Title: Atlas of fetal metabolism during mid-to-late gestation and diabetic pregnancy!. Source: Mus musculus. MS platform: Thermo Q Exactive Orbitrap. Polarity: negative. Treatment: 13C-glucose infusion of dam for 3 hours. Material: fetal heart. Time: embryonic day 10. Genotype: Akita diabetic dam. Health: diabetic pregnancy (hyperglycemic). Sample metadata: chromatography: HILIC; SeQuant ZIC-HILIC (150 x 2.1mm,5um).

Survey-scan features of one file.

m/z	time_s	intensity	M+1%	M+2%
252.914	647	1.3e5	-	-
111.007	647	1.2e5	-	-
85.028	647	9.9e4	-	-
176.932	647	9.5e4	-	-
192.909	647	8.5e4	-	-
254.991	647	8.5e4	-	-
260.873	647	7.7e4	-	-
166.997	647	6.5e4	-	-
358.840	647	6.1e4	-	-
348.902	647	5.8e4	-	-
158.008	647	5.8e4	-	-
96.962	647	5.7e4	-	-
174.907	647	4.6e4	-	-
86.023	647	3.4e4	-	-
120.936	647	3.2e4	-	-
374.804	647	3.1e4	-	-
271.924	647	3.1e4	-	-
184.990	647	2.9e4	-	-
286.003	647	2.8e4	-	-
312.893	647	2.7e4	-	-
234.004	647	2.6e4	-	-
278.871	647	2.5e4	-	-
175.936	647	2.4e4	-	-
240.887	647	1.9e4	-	-
449.978	647	1.8e4	-	-
378.869	647	1.6e4	-	-
300.892	647	1.3e4	-	-
429.990	647	1.2e4	-	-
74.023	647	1.1e4	-	-
482.960	647	1.0e4	-	-
209.008	650	2.2e5	-	-
187.024	650	1.8e5	-	-
155.009	650	8.4e4	-	-
224.906	650	7.5e4	-	-
219.050	650	4.6e4	-	-
330.029	650	4.3e4	-	-
224.019	650	3.8e4	-	-
236.911	650	3.8e4	-	-
237.025	650	3.6e4	-	-
242.904	650	3.5e4	-	-
258.882	650	3.1e4	-	-
217.035	650	2.7e4	-	-
214.916	650	2.4e4	-	-
307.985	650	2.4e4	-	-
237.040	650	2.2e4	-	-
163.014	650	2.2e4	-	-
125.023	650	2.2e4	-	-
210.907	650	1.9e4	-	-
258.892	650	1.6e4	-	-
114.018	650	1.5e4	-	-
238.900	650	1.4e4	-	-
184.895	650	1.3e4	-	-
505.987	650	1.1e4	-	-
125.899	650	1.1e4	-	-
189.039	654	2.7e5	-	-
406.902	654	8.1e4	17	-
354.061	654	3.2e4	-	-
155.020	654	2.9e4	-	-
216.918	654	2.7e4	-	-
264.898	654	2.4e4	-	-
139.006	654	2.3e4	-	-
184.060	654	1.7e4	-	-
140.070	654	1.4e4	-	-
122.906	654	1.0e4	-	-
136.014	657	1.6e5	-	-
157.013	657	7.5e4	-	-
604.069	657	5.0e4	31	-
181.013	657	4.2e4	-	-
189.124	657	2.1e4	-	-
417.235	657	1.4e4	-	-
207.014	657	1.0e4	-	-
182.990	661	1.1e5	-	-
170.996	661	7.9e4	-	-
133.017	661	5.2e4	-	-
154.013	661	3.8e4	-	-
184.952	661	3.2e4	-	-
124.006	661	2.4e4	-	-
305.048	661	2.3e4	-	-
233.924	661	1.6e4	-	-
156.954	661	1.6e4	-	-
343.063	661	1.5e4	-	-
173.044	661	1.3e4	-	-
95.004	661	1.3e4	-	-
166.076	661	1.2e4	-	-
171.019	661	1.0e4	-	-
131.081	664	2.1e5	-	-
154.946	664	1.3e5	-	-
232.924	664	1.1e5	-	-
173.956	664	9.5e4	16	-
174.954	664	6.4e4	-	-
154.964	664	4.0e4	-	-
174.946	664	1.8e4	-	-
205.050	664	1.8e4	-	-
271.022	664	1.7e4	-	-
290.017	664	1.7e4	-	-
224.947	664	1.4e4	-	-
155.946	664	1.4e4	-	-
354.043	664	1.4e4	-	-
215.064	664	1.3e4	-	-
234.921	664	1.3e4	-	-
